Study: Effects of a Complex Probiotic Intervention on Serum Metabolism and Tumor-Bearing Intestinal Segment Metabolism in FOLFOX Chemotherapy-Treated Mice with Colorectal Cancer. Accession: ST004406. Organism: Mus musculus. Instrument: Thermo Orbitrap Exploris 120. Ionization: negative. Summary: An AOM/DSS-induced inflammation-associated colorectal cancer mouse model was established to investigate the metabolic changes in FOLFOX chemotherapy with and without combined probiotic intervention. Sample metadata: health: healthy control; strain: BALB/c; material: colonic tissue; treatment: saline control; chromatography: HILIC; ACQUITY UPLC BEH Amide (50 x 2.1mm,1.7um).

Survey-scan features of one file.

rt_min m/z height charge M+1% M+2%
3.37 712.931 3.0e5 2 45 -
3.37 558.453 2.8e5 - - -
3.37 660.452 2.2e5 - - -
3.37 525.467 1.9e5 - - -
3.37 494.994 1.7e5 - - -
3.37 828.912 1.6e5 - - -
3.37 735.427 1.3e5 - - -
3.37 852.873 1.1e5 - - -
3.38 618.949 7.9e5 - - -
3.38 651.934 7.0e5 - - -
3.38 638.945 6.2e5 - - -
3.38 630.929 4.2e5 2 39 -
3.38 683.910 2.5e5 - - -
3.38 826.911 2.4e5 - - -
3.38 757.898 2.4e5 - - -
3.38 112.985 2.0e5 - - -
3.38 131.046 2.0e5 - - -
3.38 505.471 2.0e5 - - -
3.38 140.971 2.0e5 - - -
3.38 507.925 1.8e5 - - -
3.38 764.935 1.7e5 - - -
3.38 693.927 1.5e5 - - -
3.38 705.418 1.4e5 2 128 -
3.38 851.883 1.3e5 - - -
3.38 777.899 1.2e5 - - -
3.38 717.889 1.1e5 - - -
3.40 516.950 1.2e6 1 10 -
3.40 557.951 8.8e5 - - -
3.40 622.913 7.6e5 1 13 -
3.40 220.118 7.5e5 - - -
3.40 786.919 7.0e5 1 33 -
3.40 577.946 6.9e5 1 12 -
3.40 569.931 6.1e5 - - -
3.40 663.915 5.3e5 - - -
3.40 142.995 4.5e5 - - -
3.40 528.930 4.0e5 - - -
3.40 581.912 3.7e5 - - -
3.40 728.878 3.4e5 - - -
3.40 540.911 3.1e5 - - -
3.40 352.944 3.1e5 - - -
3.40 716.897 3.0e5 - - -
3.40 601.907 2.5e5 - - -
3.40 495.944 2.3e5 - - -
3.40 646.875 2.2e5 - - -
3.40 429.037 2.1e5 - - -
3.40 517.451 1.7e5 2 71 -
3.40 347.032 1.7e5 - - -
3.40 769.880 1.5e5 - - -
3.40 695.892 1.4e5 - - -
3.40 474.939 1.3e5 - - -
3.40 981.808 1.3e5 - - -
3.40 537.447 1.2e5 - - -
3.40 576.972 1.2e5 - - -
3.40 140.997 1.2e5 - - -
3.40 613.889 1.2e5 - - -
3.40 144.975 1.2e5 - - -
3.40 799.891 1.1e5 - - -
3.40 529.432 1.1e5 - - -
3.40 834.842 1.1e5 - - -
3.41 704.916 8.2e5 1 21 -
3.41 610.933 7.0e5 - - -
3.41 434.947 5.0e5 - - -
3.41 720.949 4.8e5 - - -
3.41 589.928 3.9e5 2 37 -
3.41 548.927 3.3e5 - - -
3.41 744.909 2.4e5 - - -
3.41 724.913 2.2e5 - - -
3.41 270.941 1.6e5 - - -
3.41 705.911 1.5e5 - - -
3.41 672.433 1.4e5 - - -
3.41 846.940 1.2e5 - - -
3.41 85.029 1.1e5 - - -
3.41 854.850 1.1e5 - - -
3.41 736.892 1.1e5 - - -
3.42 483.964 3.3e5 2 33 -
3.42 578.449 1.9e5 2 45 -
3.42 788.898 1.8e5 - - -
3.42 316.042 1.7e5 - - -
3.42 570.433 1.4e5 - - -
3.42 687.876 1.3e5 - - -
3.42 654.889 1.3e5 - - -
3.42 875.845 1.1e5 - - -
3.43 121.029 8.8e5 - - -
3.43 249.996 3.3e5 - - -
3.43 593.893 1.2e5 - - -
3.43 776.920 1.2e5 - - -
3.43 871.888 1.0e5 - - -
3.44 368.975 1.2e6 - - -
3.44 286.972 6.5e5 - - -
3.44 536.946 5.1e5 - - -
3.44 556.942 2.9e5 - - -
3.44 810.881 2.8e5 - - -
3.44 675.895 2.7e5 - - -
3.44 642.910 2.6e5 - - -
3.44 634.894 2.0e5 - - -
3.44 662.906 1.8e5 - - -
3.44 758.889 1.6e5 - - -
3.44 560.907 1.5e5 - - -
3.44 487.929 1.4e5 - - -
3.44 652.927 1.2e5 2 118 -
3.45 524.965 6.1e5 - - -
3.45 156.027 4.8e5 - - -
3.45 611.435 2.1e5 - - -
3.45 145.970 1.8e5 - - -
3.45 100.985 1.7e5 - - -
3.45 606.939 1.6e5 - - -
3.46 204.970 4.0e5 - - -
3.46 682.443 1.9e5 - - -
3.46 309.039 1.5e5 - - -
3.46 232.093 1.5e5 - - -
3.46 647.940 1.3e5 - - -
3.46 341.107 1.2e5 - - -
3.46 614.956 1.2e5 - - -
3.46 600.439 1.1e5 - - -
3.46 670.463 1.1e5 - - -
3.47 305.044 3.6e5 - - -
3.47 116.928 2.5e5 - - -
3.47 243.123 1.7e5 - - -
3.47 573.954 1.6e5 - - -
3.47 553.957 1.3e5 - - -
3.47 641.441 1.3e5 - - -
3.47 659.920 1.2e5 - - -
3.47 161.056 1.1e5 - - -
3.48 565.938 1.4e5 - - -
3.50 548.955 2.3e5 - - -
3.50 164.038 1.6e5 - - -
3.50 524.937 1.5e5 - - -
3.51 150.030 1.3e6 - - -
3.51 105.037 4.3e5 - - -
3.51 495.964 1.9e5 - - -
3.51 511.995 1.7e5 - - -
3.51 466.952 1.6e5 - - -
3.51 594.958 1.5e5 - - -
3.51 626.936 1.4e5 - - -
3.51 218.077 1.3e5 - - -
3.51 248.998 1.3e5 - - -
3.51 696.930 1.2e5 - - -
3.51 585.934 1.2e5 - - -
3.51 545.013 1.2e5 - - -
3.51 754.973 1.1e5 - - -
3.51 535.955 1.1e5 - - -
3.52 320.055 2.3e5 - - -
3.52 194.905 2.2e5 - - -
3.52 630.958 1.9e5 - - -
3.52 429.992 1.8e5 - - -
3.52 614.928 1.7e5 - - -
3.52 577.968 1.3e5 - - -
3.52 301.043 1.3e5 - - -
3.53 308.097 7.9e5 1 12 -
3.53 390.100 1.9e5 - - -
3.54 371.041 2.8e5 - - -
3.54 743.042 2.6e5 - - -
3.54 299.100 2.5e5 - - -
3.54 601.018 2.1e5 - - -
3.54 225.064 2.0e5 - - -
3.54 289.038 1.9e5 - - -
3.54 559.120 1.7e5 - - -
3.54 685.001 1.4e5 - - -
3.54 767.003 1.3e5 - - -
3.54 765.024 1.2e5 - - -
3.54 825.045 1.1e5 - - -
3.55 391.070 8.3e5 1 13 -
3.55 473.072 7.8e5 1 16 -
3.55 413.052 7.7e5 1 13 -
3.55 167.043 7.5e5 - - -
3.55 249.046 7.4e5 - - -
3.55 495.054 6.4e5 1 14 -
3.55 309.067 6.3e5 - - -
3.55 661.039 4.8e5 1 17 -
3.55 331.049 4.7e5 - - -
3.55 555.075 4.5e5 - - -
3.55 579.037 4.3e5 1 23 -
3.55 313.112 4.1e5 - - -
3.55 577.057 3.3e5 1 19 -
3.55 146.065 3.2e5 - - -
3.55 497.034 3.1e5 - - -
3.55 637.078 2.4e5 - - -
3.55 127.051 2.2e5 - - -
3.55 683.022 2.0e5 - - -
3.55 519.015 1.7e5 - - -
3.55 395.115 1.4e5 - - -
3.55 477.117 1.3e5 - - -
3.55 437.013 1.2e5 - - -
3.55 719.081 1.2e5 - - -
3.56 272.085 2.9e5 - - -
3.56 102.056 2.8e5 - - -
3.56 346.053 2.0e5 - - -
3.57 189.012 1.1e6 - - -
3.57 186.038 6.9e5 - - -
3.57 426.960 2.9e5 - - -
3.57 245.113 1.8e5 - - -
3.57 347.989 1.6e5 - - -
3.57 454.028 1.5e5 - - -
3.57 620.013 1.3e5 - - -
3.57 331.958 1.2e5 - - -
3.57 538.010 1.2e5 - - -
3.57 108.093 1.1e5 - - -
3.57 144.027 1.1e5 - - -
3.57 514.049 1.1e5 - - -
3.59 213.048 1.8e5 - - -
3.59 413.960 1.6e5 - - -
3.60 197.033 1.2e6 - - -
3.60 218.066 3.2e5 - - -
3.60 384.949 1.3e5 - - -
3.60 148.970 1.1e5 - - -
3.61 445.129 3.0e5 1 14 -
3.61 145.050 2.9e5 - - -
3.61 529.036 1.2e5 - - -
3.62 442.991 2.5e5 - - -
3.62 216.023 2.4e5 - - -
3.62 472.002 2.3e5 - - -
3.62 236.004 2.1e5 - - -
3.62 381.008 1.8e5 - - -
3.62 243.061 1.2e5 - - -
3.62 307.996 1.1e5 - - -
3.63 344.957 3.0e5 - - -
3.63 262.954 2.9e5 - - -
3.63 299.005 1.6e5 - - -
3.63 235.953 1.4e5 - - -
3.63 231.098 1.3e5 - - -
3.64 77.054 5.4e5 - - -
3.64 254.014 5.1e5 - - -
3.64 365.030 1.9e5 - - -
3.64 120.038 1.8e5 - - -
3.64 447.033 1.5e5 1 35 -
3.64 102.027 1.5e5 - - -
3.64 201.996 1.4e5 - - -
3.65 73.029 1.5e6 1 4 -
3.65 324.049 4.3e5 - - -
3.65 120.029 3.4e5 - - -
3.65 283.028 3.2e5 - - -
3.65 368.009 3.0e5 - - -
3.65 264.024 3.0e5 - - -
3.65 495.168 2.8e5 - - -
3.65 346.028 2.7e5 - - -
3.65 360.988 2.6e5 - - -
3.65 266.999 2.3e5 - - -
3.65 450.012 2.1e5 - - -
3.65 463.010 1.9e5 - - -
3.65 432.046 1.7e5 - - -
3.65 532.015 1.5e5 - - -
3.65 282.956 1.1e5 - - -
3.66 188.056 1.4e6 - - -
3.66 193.034 1.1e6 - - -
3.66 215.032 8.0e5 - - -
3.66 76.039 5.8e5 - - -
3.66 359.118 5.0e5 - - -
3.66 99.008 4.8e5 - - -
3.66 586.085 2.9e5 - - -
3.66 164.011 1.4e5 - - -
3.67 200.032 1.4e6 - - -
3.67 298.113 6.7e5 - - -
3.67 311.108 6.5e5 - - -
3.67 362.084 6.0e5 - - -
3.67 420.100 4.9e5 - - -
3.67 195.050 4.6e5 - - -
3.67 562.124 4.5e5 - - -
3.67 279.024 3.7e5 - - -
3.67 317.000 3.4e5 - - -
3.67 299.016 3.4e5 - - -
3.67 274.990 3.3e5 - - -
3.67 504.082 2.2e5 - - -
3.67 127.051 2.1e5 - - -
3.67 521.126 1.9e5 - - -
3.67 113.035 1.9e5 - - -
3.67 225.060 1.8e5 - - -
3.67 361.026 1.7e5 - - -
3.67 819.225 1.7e5 - - -
3.67 759.205 1.6e5 - - -
3.67 255.983 1.6e5 - - -
3.67 330.058 1.4e5 - - -
3.67 234.998 1.4e5 - - -
3.67 484.165 1.3e5 - - -
3.67 349.026 1.0e5 - - -
3.69 171.006 1.5e6 1 5 -
3.69 657.198 1.0e6 - - -
3.69 912.322 6.2e5 - - -
3.69 737.222 6.0e5 - - -
3.69 677.201 4.9e5 - - -
3.69 400.097 4.5e5 - - -
3.69 739.201 4.5e5 - - -
3.69 197.021 3.9e5 - - -
3.69 414.092 3.5e5 - - -
3.69 402.163 3.5e5 - - -
3.69 439.123 2.5e5 - - -
3.69 152.995 2.5e5 - - -
3.69 996.302 2.2e5 - - -
3.69 267.024 1.7e5 - - -
3.69 492.100 1.5e5 - - -
3.69 354.071 1.5e5 - - -
3.69 292.071 1.3e5 - - -
3.69 218.139 1.2e5 - - -
3.70 830.319 1.5e6 1 30 -
3.70 595.199 1.2e6 1 21 -
3.70 914.299 7.1e5 1 47 -
3.70 318.094 6.7e5 - - -
3.70 575.196 5.5e5 - - -
3.70 513.196 5.1e5 - - -
3.70 597.178 4.6e5 1 31 -
3.70 852.301 4.6e5 - - -
3.70 576.192 4.3e5 - - -
3.70 155.020 4.2e5 - - -
3.70 256.095 3.8e5 - - -
3.70 187.108 3.4e5 - - -
3.70 770.298 3.0e5 - - -
3.70 192.987 2.2e5 - - -
3.70 361.136 2.0e5 - - -
3.70 854.278 1.9e5 - - -
3.70 257.042 1.9e5 - - -
3.70 659.174 1.8e5 1 50 -
3.70 231.060 1.7e5 - - -
3.70 611.173 1.6e5 - - -
3.70 388.147 1.3e5 - - -
3.70 125.900 1.3e5 - - -
3.70 673.172 1.1e5 - - -
3.71 210.053 9.7e5 - - -
3.71 228.063 9.5e5 - - -
3.71 559.201 7.4e5 - - -
3.71 338.097 4.3e5 - - -
3.71 123.901 3.4e5 - - -
3.71 679.180 3.0e5 - - -
3.71 180.054 2.6e5 - - -
3.71 130.050 2.5e5 - - -
3.71 396.081 2.3e5 - - -
3.71 623.194 2.2e5 - - -
3.71 541.191 2.0e5 - - -
3.71 114.019 1.8e5 - - -
3.71 436.074 1.3e5 - - -
3.71 458.124 1.2e5 - - -
3.72 293.175 5.4e5 - - -
3.72 284.089 2.7e5 - - -
3.72 384.102 1.5e5 - - -
3.72 227.201 1.5e5 - - -
3.72 305.074 1.3e5 - - -
3.72 85.029 1.3e5 - - -
3.72 209.045 1.2e5 - - -
3.73 553.152 8.4e5 - - -
3.73 425.129 6.5e5 - - -
3.73 147.029 6.0e5 - - -
3.73 457.134 5.9e5 - - -
3.73 431.142 3.5e5 - - -
3.73 662.166 3.2e5 - - -
3.73 507.131 2.9e5 - - -
3.73 460.057 2.8e5 - - -
3.73 556.127 2.0e5 - - -
3.73 513.145 1.5e5 - - -
3.73 400.035 1.4e5 - - -
3.73 589.134 1.1e5 - - -
3.74 299.025 1.5e6 1 6 -
3.74 378.053 1.1e6 1 9 -
3.74 666.140 1.0e6 - - -
3.74 688.121 9.4e5 - - -
3.74 403.147 8.4e5 1 17 -
3.74 708.186 6.0e5 - - -
3.74 640.184 5.1e5 - - -
3.74 409.161 4.9e5 - - -
3.74 467.058 4.5e5 - - -
3.74 236.029 4.2e5 - - -
3.74 533.087 4.1e5 - - -
3.74 261.072 4.0e5 - - -
3.74 361.100 3.8e5 - - -
3.74 536.062 3.6e5 - - -
3.74 135.980 3.6e5 - - -
3.74 217.045 3.0e5 - - -
3.74 648.115 2.4e5 - - -
3.74 367.114 2.2e5 - - -
3.74 549.061 1.8e5 - - -
3.74 493.081 1.7e5 - - -
3.74 312.024 1.6e5 - - -
3.74 313.972 1.5e5 - - -
3.74 215.045 1.5e5 - - -
3.74 556.162 1.3e5 - - -
3.74 572.181 1.1e5 - - -
3.74 318.032 1.0e5 - - -
3.75 128.035 1.2e6 1 6 -
3.75 620.119 1.0e6 1 19 -
3.75 411.078 8.8e5 - - -
3.75 102.056 7.4e5 - - -
3.75 151.056 7.0e5 - - -
3.75 162.030 6.1e5 - - -
3.75 626.133 5.8e5 - - -
3.75 574.100 5.4e5 - - -
3.75 580.113 5.4e5 - - -
3.75 134.049 5.1e5 - - -
3.75 642.102 5.1e5 - - -
3.75 558.131 4.5e5 - - -
3.75 107.066 4.3e5 - - -
3.75 552.117 4.1e5 - - -
3.75 399.056 3.8e5 - - -
3.75 305.043 3.5e5 - - -
3.75 596.083 3.5e5 - - -
3.75 487.067 3.4e5 - - -
3.75 421.038 3.1e5 1 41 -
3.75 468.060 3.0e5 - - -
3.75 445.129 2.9e5 - - -
3.75 636.092 2.4e5 - - -
3.75 227.043 2.3e5 - - -
3.75 811.136 2.2e5 - - -
3.75 427.052 1.9e5 - - -
3.75 817.149 1.8e5 - - -
